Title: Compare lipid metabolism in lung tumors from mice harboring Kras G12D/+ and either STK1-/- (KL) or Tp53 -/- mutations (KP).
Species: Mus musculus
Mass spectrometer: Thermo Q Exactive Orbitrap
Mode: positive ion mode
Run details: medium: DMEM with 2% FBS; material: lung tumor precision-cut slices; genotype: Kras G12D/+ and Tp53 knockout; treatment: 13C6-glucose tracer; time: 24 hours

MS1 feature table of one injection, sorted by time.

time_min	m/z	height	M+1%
11.10	536.277	9.1e5	-
11.11	840.558	4.1e6	37
11.11	776.579	1.2e6	61
11.11	1032.728	8.9e5	-
11.11	840.576	7.9e5	-
11.11	823.548	7.7e5	55
11.11	895.569	6.2e5	-
11.12	1033.734	5.9e6	62
11.12	657.235	3.4e6	30
11.12	793.548	2.5e6	-
11.12	709.609	1.7e6	-
11.12	960.532	1.7e6	99
11.12	776.522	1.4e6	-
11.12	799.548	1.3e6	39
11.12	802.538	1.3e6	43
11.12	1263.830	1.1e6	85
11.12	732.597	7.6e5	-
11.12	852.576	7.3e5	60
11.12	916.590	6.6e5	67
11.12	1015.723	6.4e5	-
11.13	723.540	3.6e6	43
11.13	786.528	3.1e6	48
11.13	816.574	2.5e6	49
11.13	822.527	1.2e6	51
11.13	778.558	7.9e5	-
11.13	639.535	7.3e5	41
11.14	769.548	5.1e6	48
11.14	752.522	4.3e6	41
11.14	1229.773	2.3e6	64
11.14	583.508	1.0e6	57
11.14	774.504	7.2e5	-
11.15	871.569	5.5e6	49
11.15	1024.678	4.0e6	54
11.15	512.277	1.9e6	32
11.15	530.287	1.3e6	32
11.15	888.596	6.7e5	-
11.15	611.540	5.5e6	39
11.15	659.512	2.3e6	45
11.15	1042.738	9.0e5	-
11.18	755.554	7.3e6	38
11.18	771.514	4.0e6	54
11.18	679.448	3.6e6	43
11.18	936.626	2.5e6	50
11.18	592.569	2.5e6	42
11.18	798.527	2.4e6	41
11.18	1498.058	2.3e6	87
11.18	590.562	2.3e6	56
11.18	594.576	2.1e6	28
11.18	588.555	2.0e6	-
11.18	586.548	1.5e6	-
11.18	1504.077	1.3e6	83
11.18	708.552	1.2e6	53
11.18	777.535	1.1e6	-
11.18	584.542	9.9e5	-
11.18	723.586	8.4e5	52
11.18	786.625	8.0e5	-
11.18	1612.090	6.4e5	-
11.18	878.620	6.3e5	-
11.19	736.512	1.5e6	48
11.19	589.559	1.3e6	-
11.19	768.517	1.1e6	47
11.19	587.552	1.0e6	-
11.19	782.612	1.0e6	53
11.19	768.545	8.0e5	-
11.19	780.606	7.9e5	77
11.19	596.582	6.9e5	-
11.19	729.606	6.8e5	-
11.20	677.559	3.1e6	42
11.20	726.504	2.5e6	38
11.20	897.622	2.4e6	49
11.20	1453.048	1.9e6	78
11.21	810.567	6.9e6	-
11.21	974.817	4.2e6	-
11.21	832.568	1.9e6	-
11.21	615.534	1.2e6	35
11.21	746.533	1.0e6	-
11.21	1660.089	9.4e5	113
11.21	847.568	7.8e5	75
11.21	765.586	6.5e5	-
11.21	1408.037	6.4e5	71
11.22	722.588	2.1e6	-
11.22	856.775	2.0e6	-
11.22	933.545	1.8e6	66
11.22	777.574	1.8e6	49
11.22	727.599	7.1e5	-
11.22	622.480	6.7e5	-
11.22	920.594	6.2e5	-
11.23	714.555	7.1e6	-
11.23	833.564	5.7e6	46
11.23	811.570	2.1e6	-
11.23	1636.089	1.5e6	81
11.23	774.564	1.4e6	42
11.23	587.539	9.4e5	-
11.23	764.507	9.1e5	-
11.23	1642.110	6.5e5	-
11.23	796.567	6.3e5	-
11.24	854.554	2.2e6	45
11.24	633.554	2.0e6	27
11.24	583.324	1.7e6	-
11.24	978.829	1.3e6	-
